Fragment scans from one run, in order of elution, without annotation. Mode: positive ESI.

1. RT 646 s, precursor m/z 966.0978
933.6113,94 933.1105,238 932.6069,522 932.1053,932 931.9979,37 931.6028,999 226.9405,27

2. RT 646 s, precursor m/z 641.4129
638.5757,522 621.3911,443 563.3493,354 505.3128,424 447.2754,484 389.2339,386 312.2851,257 311.2804,999 283.2509,891 117.0847,188

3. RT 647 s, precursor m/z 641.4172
638.5793,455 621.3881,353 563.3514,447 505.3132,624 447.2774,614 389.2354,388 312.2847,306 311.2809,999 284.2545,250 283.2522,837

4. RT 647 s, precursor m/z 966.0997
934.1135,23 933.6150,84 933.1112,239 932.6085,587 932.1076,982 931.9670,22 931.6046,999 420.8676,24 226.9433,25

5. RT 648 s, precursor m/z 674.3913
672.7531,512 672.4220,999 672.0870,785 629.7372,325 629.4036,569 629.0682,869 628.7341,683 365.1198,602 337.0904,311 265.9511,215

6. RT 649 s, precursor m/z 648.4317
648.4351,369 630.0881,52 629.7579,208 629.4234,499 629.0881,967 628.7529,999 338.1053,102 337.1013,798 226.9493,24

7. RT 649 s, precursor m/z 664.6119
664.6151,531 661.3859,67 629.0922,134 628.7485,85 312.2945,227 311.2893,999 310.2779,210 309.2755,858 265.9598,74 226.9490,224

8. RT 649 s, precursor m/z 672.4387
672.4415,999 648.7668,340 648.4337,277 648.0988,463 629.7554,237 629.4251,437 629.0851,771 628.7546,907 265.9597,319 226.9484,293

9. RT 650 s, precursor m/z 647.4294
647.4290,245 630.0988,29 629.7579,149 629.4197,360 629.0877,963 628.7529,999 628.6680,24 338.1034,59 337.1009,792 226.9466,28

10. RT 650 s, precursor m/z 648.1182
648.1185,999 630.1046,42 629.7744,145 629.4390,432 629.1058,759 628.7714,735 338.1161,125 337.1104,825 226.9555,33 158.9656,21

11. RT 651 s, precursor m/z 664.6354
664.6355,567 661.4164,66 628.7685,68 312.3027,205 311.3002,999 310.2861,238 309.2838,984 265.9645,68 226.9549,181 158.9682,81

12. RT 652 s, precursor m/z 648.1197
648.1196,999 630.1144,7 629.7749,32 629.4401,97 629.1061,148 628.7711,168 338.1140,33 337.1110,287 226.9572,11 158.9664,10

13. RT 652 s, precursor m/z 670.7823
649.4559,155 649.1227,300 648.7901,730 648.4545,999 648.1194,828 647.7880,174 647.4504,149 629.1091,167 628.7718,248 226.9565,148

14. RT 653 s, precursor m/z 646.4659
629.4407,119 629.1063,332 628.7716,367 621.4380,33 447.3012,49 409.2736,52 389.2550,50 380.2543,40 337.1102,999 226.9565,62

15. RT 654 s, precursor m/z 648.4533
648.4536,999 629.7785,9 629.4414,26 629.1059,59 628.7716,57 563.3869,5 338.1141,20 337.1106,167 226.9559,8

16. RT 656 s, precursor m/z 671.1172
649.7892,24 649.4571,100 649.1209,327 648.7884,632 648.4528,999 648.1182,908 647.7827,72 647.4465,60 265.9675,31 226.9549,56

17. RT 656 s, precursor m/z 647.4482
647.4473,999 629.1064,94 628.7715,104 563.3853,46 505.3416,49 447.3024,62 438.2970,60 389.2572,63 338.1140,120 337.1102,741

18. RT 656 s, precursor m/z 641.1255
639.1082,269 638.7740,656 638.6195,270 638.4370,963 638.1036,999 467.3178,230 438.2960,195 409.2740,188 311.3010,639 283.2690,661

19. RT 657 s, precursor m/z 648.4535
648.4534,999 628.7732,6 338.1151,7 337.1105,55

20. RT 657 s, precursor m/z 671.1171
649.7896,35 649.4582,105 649.1235,309 648.7881,619 648.4539,999 648.1188,911 647.7844,47 647.4471,35 265.9680,36 226.9543,27

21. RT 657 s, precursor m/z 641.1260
639.1063,199 638.7711,544 638.6146,274 638.4380,999 638.1038,805 467.3200,234 438.2941,214 409.2749,206 311.3013,568 283.2688,555

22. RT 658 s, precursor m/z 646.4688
621.4286,216 563.3830,165 505.3388,183 496.3376,149 467.3163,166 447.3008,249 409.2727,165 389.2596,236 380.2534,153 337.1099,999

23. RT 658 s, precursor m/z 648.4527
648.4523,999 337.1098,31

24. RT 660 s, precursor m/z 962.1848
962.1848,217 960.6803,999

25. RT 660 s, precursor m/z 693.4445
691.8122,427 691.4730,456 649.4582,166 649.1190,303 648.7865,954 648.4527,999 648.1164,986 226.9531,266 216.9262,145 158.9658,101

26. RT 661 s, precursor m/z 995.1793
963.1884,31 962.6913,98 962.1862,256 961.6831,591 961.1824,924 960.6801,999 959.6713,23 226.9551,69

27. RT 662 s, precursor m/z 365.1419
365.1429,999 243.1025,69 226.9560,189 161.0207,30 158.9675,522 90.9779,696

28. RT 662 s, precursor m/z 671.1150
668.1370,36 667.7968,41 667.4658,23 649.7911,33 649.4556,101 649.1213,325 648.7871,646 648.4529,999 648.1187,898

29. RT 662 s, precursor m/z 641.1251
638.6190,439 638.4406,452 467.3163,582 447.2991,488 438.2944,465 409.2737,555 389.2566,430 380.2521,490 311.2994,875 283.2676,999

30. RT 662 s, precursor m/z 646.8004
621.4295,234 563.3884,255 505.3427,220 496.3357,137 467.3156,215 447.2963,226 438.2965,181 409.2751,187 389.2585,238 337.1093,999

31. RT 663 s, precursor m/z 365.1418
365.1415,999 363.1716,22 243.1037,55 226.9557,151 158.9673,439 105.0384,31 90.9778,630

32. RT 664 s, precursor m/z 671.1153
668.4695,43 668.1341,72 667.8002,97 667.4659,68 649.7896,33 649.4556,98 649.1206,324 648.7875,659 648.4530,999 648.1185,900

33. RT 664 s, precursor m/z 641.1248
638.6169,430 467.3141,396 447.2972,342 438.2939,542 409.7760,352 409.2722,420 389.2566,479 380.2514,434 311.2993,999 283.2682,859

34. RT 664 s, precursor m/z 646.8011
621.4258,234 563.3848,208 505.3435,185 467.3151,152 447.3004,199 438.2937,182 409.2728,175 389.2580,155 380.2525,142 337.1104,999

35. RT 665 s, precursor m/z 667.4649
667.4640,513 665.6384,65 664.6328,117 649.4557,57 649.1207,209 648.7875,588 648.4521,999 648.1179,991 311.2992,212 309.2844,184

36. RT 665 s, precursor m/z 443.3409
443.3408,999 441.3253,23 389.1758,34 315.1052,36 259.0397,32 226.9514,21 90.9788,25

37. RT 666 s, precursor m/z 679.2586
649.1237,43 648.7869,87 648.4514,97 648.1162,67 366.1452,259 365.1420,999 338.1136,105 337.1104,490 226.9552,51 158.9661,40

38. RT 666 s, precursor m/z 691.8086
691.8049,787 668.1347,382 667.7968,686 667.4662,624 666.7938,202 649.1213,324 648.7859,476 648.4510,977 648.1161,999 226.9554,316

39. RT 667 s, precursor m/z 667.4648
667.4655,959 665.6343,78 664.6351,113 649.1226,237 648.7863,543 648.4518,928 648.1185,999 312.3034,68 311.2992,250 309.2848,226

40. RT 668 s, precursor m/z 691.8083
691.8086,477 668.1363,550 667.7977,999 667.4642,998 667.1303,231 666.7932,160 648.7834,292 648.4513,522 648.1187,574 226.9547,268

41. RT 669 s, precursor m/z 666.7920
666.7922,882 664.6344,366 663.4728,127 649.1213,150 648.7845,530 648.4526,993 648.1175,999 312.3033,127 311.2991,555 309.2832,552

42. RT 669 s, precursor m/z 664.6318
664.6310,627 648.4453,102 648.1137,114 621.4296,95 447.3024,112 312.3029,226 311.2997,999 310.2881,191 309.2835,901 226.9531,194

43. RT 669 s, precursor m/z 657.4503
657.4486,999 563.3829,121 505.3390,64 467.8182,73 467.3139,71 447.3026,75 438.2913,100 409.2735,68 389.2576,61 351.2322,66

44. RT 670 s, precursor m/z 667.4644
667.4647,999 665.6414,18 664.6323,35 649.1198,23 648.7840,54 648.4512,107 648.1168,120 312.3026,19 311.2992,76 309.2834,79

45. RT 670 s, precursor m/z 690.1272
668.8008,135 668.4681,265 668.1334,671 667.7988,999 667.4637,873 667.1298,116 666.7922,85 648.4520,100 648.1186,105 226.9546,103

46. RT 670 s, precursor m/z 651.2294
649.4534,103 649.1198,314 648.7860,651 648.4512,999 648.1171,898 338.1143,32 337.1100,152

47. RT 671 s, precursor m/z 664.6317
664.6312,578 447.2974,92 438.2937,113 389.2549,107 312.3035,220 311.2989,999 310.2852,185 309.2839,886 226.9541,169 158.9667,116

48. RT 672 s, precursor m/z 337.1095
337.1101,999 335.1881,112 130.9928,25 129.9873,24

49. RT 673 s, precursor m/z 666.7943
666.7915,999 664.6340,322 663.4720,150 648.7857,128 648.4514,234 648.1165,255 312.3024,99 311.2994,575 310.2866,122 309.2842,539

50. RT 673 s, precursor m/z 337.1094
337.1095,999 335.1889,164 267.1640,26

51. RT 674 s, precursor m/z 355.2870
355.2868,999 353.1974,25 217.0852,29 90.9772,104 80.9494,35

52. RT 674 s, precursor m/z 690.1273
669.1394,22 668.8024,120 668.4664,289 668.1339,699 667.7988,999 667.4645,818 667.1310,38 666.7875,28 226.9559,43

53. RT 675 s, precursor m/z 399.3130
399.3137,999 397.2978,25 396.4644,20 197.9789,18 129.9883,117

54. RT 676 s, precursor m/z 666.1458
664.6326,792 664.4726,173 663.4748,396 438.2941,163 409.2735,169 312.3029,186 311.2989,999 310.2860,173 309.2830,941 226.9561,202

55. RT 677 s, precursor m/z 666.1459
664.6318,682 663.4728,352 621.4266,163 505.3402,170 447.2991,170 409.2752,169 389.2553,169 312.3027,184 311.2988,840 309.2831,999

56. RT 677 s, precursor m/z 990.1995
990.2012,999 988.6868,7 988.4381,6 795.5535,5 692.8069,5 447.9077,10 430.9167,6 337.1130,10 226.9537,23

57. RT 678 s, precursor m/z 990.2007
990.2026,999 987.7224,7 737.5227,5 621.4255,6 430.9203,6 362.9304,7 265.9678,7 226.9548,20 158.9647,7 158.1319,5

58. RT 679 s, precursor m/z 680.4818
680.4719,78 621.4289,123 563.3882,103 505.3449,131 447.2985,115 389.2567,131 366.1426,150 365.1417,999 338.1097,104 337.1099,445

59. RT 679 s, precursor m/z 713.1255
711.4905,234 711.1517,337 710.8206,294 709.9951,105 686.8099,51 668.8045,103 668.4676,284 668.1359,518 667.7988,977 667.4644,999

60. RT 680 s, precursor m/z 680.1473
677.4658,128 677.1308,164 621.4266,146 563.3833,137 505.3422,147 447.3022,126 389.2577,152 366.1455,237 365.1409,999 337.1091,563

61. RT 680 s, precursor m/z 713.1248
711.4874,261 711.1535,410 710.8164,415 709.9975,96 709.7510,115 668.8018,99 668.4671,304 668.1342,638 667.8009,961 667.4642,999

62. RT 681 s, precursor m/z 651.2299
649.4581,32 649.1220,24 648.7810,94 648.4517,139 648.1174,128 339.1153,45 338.1121,229 337.1094,999 226.9550,76 158.9667,24

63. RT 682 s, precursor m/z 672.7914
672.7900,220 669.8067,181 669.4705,535 669.1349,999 668.8005,303 668.4687,157 668.1302,92 265.9659,194 226.9549,237 158.9663,95

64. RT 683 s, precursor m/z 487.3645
487.3647,999 485.3513,81 226.9536,76 216.9271,72 158.9667,136 90.9771,88 80.9498,51

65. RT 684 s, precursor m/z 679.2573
677.4621,373 677.1287,622 676.7965,410 563.3779,132 505.3406,148 447.2992,128 389.2540,133 366.1441,227 365.1399,999 337.1081,538

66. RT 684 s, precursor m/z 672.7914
672.7904,161 669.8074,147 669.4713,444 669.1359,999 668.7997,292 668.4709,125 668.1262,120 265.9666,280 226.9550,275 158.9657,93

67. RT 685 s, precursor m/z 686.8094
686.8093,943 668.8019,84 668.4666,215 668.1313,517 667.7972,981 667.4625,999

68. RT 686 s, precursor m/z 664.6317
664.6301,685 662.7839,187 662.4532,205 662.1209,171 447.2995,131 438.2943,173 312.2996,182 311.2986,999 310.2878,240 309.2835,959

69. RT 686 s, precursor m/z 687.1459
687.1446,999 685.4413,115 668.7989,51 668.4666,126 668.1334,338 667.7979,658 667.4638,632 226.9539,17

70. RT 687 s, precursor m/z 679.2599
677.4644,378 677.1285,515 676.7971,409 447.3003,81 380.2533,61 366.1444,195 365.1411,999 338.1122,119 337.1086,439 226.9560,75

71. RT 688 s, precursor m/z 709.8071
707.5006,155 688.1470,139 687.8155,291 687.4813,606 687.1450,816 686.8102,999 686.1447,139 667.7997,145 667.4636,159 365.1407,379

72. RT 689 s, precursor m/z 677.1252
677.1299,408 438.2924,68 389.2558,64 366.1439,217 365.1404,999 338.1123,76 337.1082,402 265.9657,113 226.9544,136 158.9674,68

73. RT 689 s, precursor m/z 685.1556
683.4412,60 681.9096,42 668.4678,43 668.1315,248 667.7953,758 667.4629,999 467.3071,53 447.2953,42 438.2894,82 226.9544,73

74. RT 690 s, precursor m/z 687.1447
687.1442,999 685.4406,12 668.4656,17 668.1332,51 667.7959,86 667.4612,80 467.3118,5 438.2972,6

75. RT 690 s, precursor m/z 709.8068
707.4976,100 688.1470,129 687.8123,348 687.4796,715 687.1446,999 686.8102,944 686.4733,65 667.7957,58 667.4619,59 365.1407,260

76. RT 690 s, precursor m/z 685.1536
683.4224,144 668.1317,387 667.7950,880 667.4614,999 621.4251,149 496.3351,115 447.3030,121 438.2920,170 389.2554,178 226.9554,219

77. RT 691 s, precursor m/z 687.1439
687.1450,999 685.4420,8 668.4681,6 668.1303,19 667.7976,33 667.4639,32

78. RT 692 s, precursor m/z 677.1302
677.1281,233 467.3127,74 438.2935,81 366.1437,265 365.1406,999 338.1092,90 337.1083,483 265.9651,110 226.9536,147 129.9880,79

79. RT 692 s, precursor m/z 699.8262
679.4700,104 505.3337,83 447.2999,60 430.9199,63 389.2544,72 362.9300,118 226.9543,999 158.9657,214 117.0917,61 90.9773,63

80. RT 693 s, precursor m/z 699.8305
679.4685,111 563.3807,96 505.3374,89 447.2966,119 389.2595,74 362.9285,157 294.9422,80 226.9531,999 158.9659,261 90.9779,80

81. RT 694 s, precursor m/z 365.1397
365.1397,999 243.1032,82 226.9524,136 161.0203,22 158.9658,414 105.0349,25 90.9777,572

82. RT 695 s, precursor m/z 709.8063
707.4958,38 688.4848,30 688.1462,121 687.8121,321 687.4779,684 687.3890,22 687.1438,999 686.8101,858 366.1434,26 365.1400,92

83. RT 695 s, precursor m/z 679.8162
496.3314,76 467.3164,109 447.2987,75 438.2889,82 409.2753,106 380.2517,92 366.1427,238 365.1389,999 338.1120,85 337.1083,442

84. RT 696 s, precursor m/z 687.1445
687.4785,680 687.1441,999 687.0139,7 686.9806,7 686.8094,889 686.4706,11 686.1329,8

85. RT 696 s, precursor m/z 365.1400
365.1415,999 363.2164,38 243.1024,103 226.9539,228 162.0527,22 158.9657,429 90.9773,617

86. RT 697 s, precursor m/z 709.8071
707.4957,29 688.4814,40 688.1462,122 687.8126,340 687.4789,687 687.1437,999 686.8100,899 365.1387,76

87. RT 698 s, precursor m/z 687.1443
687.4784,694 687.1440,999 686.8096,923 686.4647,8

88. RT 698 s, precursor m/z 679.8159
496.3362,95 467.3141,131 447.2969,87 438.2921,102 409.2711,113 380.2514,92 366.1434,225 365.1400,999 338.1115,91 337.1081,375

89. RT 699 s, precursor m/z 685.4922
621.4186,563 563.3802,582 505.3380,695 496.3316,757 467.3108,936 447.2993,707 438.2949,999 409.7746,626 409.2701,768 389.2531,775

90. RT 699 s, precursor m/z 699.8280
696.8088,184 696.4761,306 679.4687,176 563.3795,151 505.3412,209 447.2978,230 389.2542,162 362.9305,156 226.9546,999 158.9658,266

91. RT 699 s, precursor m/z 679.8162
496.3333,122 467.3169,158 438.2903,155 409.2709,119 389.2538,104 380.2493,90 366.1438,242 365.1391,999 338.1104,100 337.1089,483

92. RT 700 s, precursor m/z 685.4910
679.4658,945 563.3859,790 505.3427,722 496.3337,999 467.3092,680 447.2962,773 438.7975,602 438.2922,610 409.2722,769 389.2567,543

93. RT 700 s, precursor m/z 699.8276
696.8105,222 696.4764,299 679.4686,195 621.4216,214 563.3793,164 505.3381,161 447.2965,202 362.9304,153 226.9539,999 158.9656,273

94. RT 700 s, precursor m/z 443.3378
443.3387,999 441.3541,35 441.3194,33 389.1830,36 333.1140,29 315.1019,43 259.0335,53 129.9888,54

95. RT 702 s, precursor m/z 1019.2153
1019.2196,999 1017.5096,8 687.1536,8 401.9345,10 362.9297,18 341.0681,9 337.1042,8 226.9521,34 158.9667,10

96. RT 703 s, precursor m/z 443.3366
443.3369,999 441.3288,58 389.1738,34 333.1102,53 315.1013,30 259.0359,45 233.0829,24 179.0661,39 158.9687,36 129.9887,25

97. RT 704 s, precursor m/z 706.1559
706.1549,430 688.4802,22 688.1444,82 687.8116,250 687.4771,633 687.1429,990 686.8080,999 365.1398,93 226.9536,221 158.9661,66

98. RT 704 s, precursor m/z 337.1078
337.1073,999 335.1875,125

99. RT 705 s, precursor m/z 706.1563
706.1550,907 688.1445,74 687.8106,238 687.4756,606 687.1426,995 686.8085,999 365.1392,118 362.9305,31 226.9533,262 158.9655,68

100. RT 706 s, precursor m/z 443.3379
443.3384,999 441.3290,30 389.1702,50 371.1667,20 337.1092,31 315.0994,42 179.0710,22 129.9889,74

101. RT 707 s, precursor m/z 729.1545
707.4978,145 707.1585,320 706.8245,677 706.4908,927 706.1568,999 705.8217,162 705.4819,169 687.4759,351 687.1418,607 686.8072,569

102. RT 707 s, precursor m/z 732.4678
730.8292,248 730.4948,303 730.1641,209 707.1571,331 706.8231,710 706.4887,999 706.1550,705 687.4781,383 687.1428,545 686.8051,538

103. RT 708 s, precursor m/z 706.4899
706.4901,999 688.1466,27 687.8109,95 687.4766,186 687.1420,340 686.8096,351 366.1431,13 365.1399,62 226.9540,89 158.9656,35

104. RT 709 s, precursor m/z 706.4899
706.4893,999 688.1467,9 687.8099,34 687.4761,93 687.1421,158 686.8085,147 366.1402,7 365.1394,37 226.9530,63 158.9658,16

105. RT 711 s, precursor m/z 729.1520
707.8281,49 707.4928,129 707.1564,344 706.8228,689 706.4911,999 706.1537,985 705.8188,40 687.4756,47 687.1472,80 686.8019,78

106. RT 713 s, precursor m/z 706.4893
706.4890,999 687.8120,8 687.4778,16 687.1428,25 686.8076,28 365.1382,19 226.9535,27 158.9660,12

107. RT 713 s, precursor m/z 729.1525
707.8236,28 707.4926,127 707.1579,330 706.8242,674 706.4896,999 706.1559,913 705.8148,22 687.1440,44 686.8141,21 226.9523,22

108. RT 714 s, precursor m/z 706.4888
706.4887,999 687.4758,9 687.1438,14 686.8071,12 365.1395,13 226.9534,24 158.9651,6

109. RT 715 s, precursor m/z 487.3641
487.3623,999 485.3526,44 337.1072,47 226.9520,105 216.9256,118 215.0682,40 158.9641,94 129.9888,78 90.9775,54

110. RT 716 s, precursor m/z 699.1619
695.7363,108 695.4868,122 467.3139,178 438.2889,127 409.2697,107 380.2497,120 362.9283,166 226.9537,999 158.9656,320 90.9762,105

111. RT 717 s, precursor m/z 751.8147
750.1777,239 749.8412,324 749.5117,224 707.8270,58 707.4922,189 707.1571,313 706.8225,558 706.4895,999 706.1537,976 226.9550,69

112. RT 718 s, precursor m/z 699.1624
695.4805,111 467.3111,185 447.2953,95 438.2934,124 409.2678,141 380.2454,101 371.2441,91 362.9289,125 226.9535,999 158.9654,283

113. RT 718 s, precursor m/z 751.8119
750.1774,241 749.8469,289 749.5089,213 707.8282,48 707.4927,129 707.1595,254 706.8232,659 706.4875,999 706.1555,869 226.9537,58

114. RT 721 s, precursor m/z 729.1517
726.1703,30 725.8348,52 725.4995,52 707.8271,47 707.4894,138 707.1572,332 706.8232,684 706.4886,999 706.1541,889

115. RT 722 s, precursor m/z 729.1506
726.5032,24 726.1686,53 725.8339,83 725.4963,74 707.8264,39 707.4933,148 707.1578,344 706.8226,673 706.4882,999 706.1544,948

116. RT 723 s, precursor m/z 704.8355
679.4603,68 563.3794,71 496.3288,79 467.3112,74 447.2959,69 365.1370,160 362.9284,134 294.9421,75 226.9526,999 158.9662,195

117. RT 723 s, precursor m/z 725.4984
725.5018,138 707.8332,23 707.4924,77 707.1564,243 706.8229,601 706.4891,999 706.1538,976 226.9533,21

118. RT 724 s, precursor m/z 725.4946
725.4993,164 707.8246,23 707.4960,83 707.1577,252 706.8222,577 706.4885,999 706.1536,962

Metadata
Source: Homo sapiens
Acquired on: impact
Study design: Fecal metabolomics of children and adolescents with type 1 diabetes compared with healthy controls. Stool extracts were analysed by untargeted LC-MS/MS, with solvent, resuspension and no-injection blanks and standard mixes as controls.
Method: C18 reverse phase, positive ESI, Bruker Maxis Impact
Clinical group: healthy
Extract: methanol-water (1:1)
Material: feces
Data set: SEED Grants - - Fecal
Keywords: GNPS, SEED Grants, Metabolomics, Fecal
Repository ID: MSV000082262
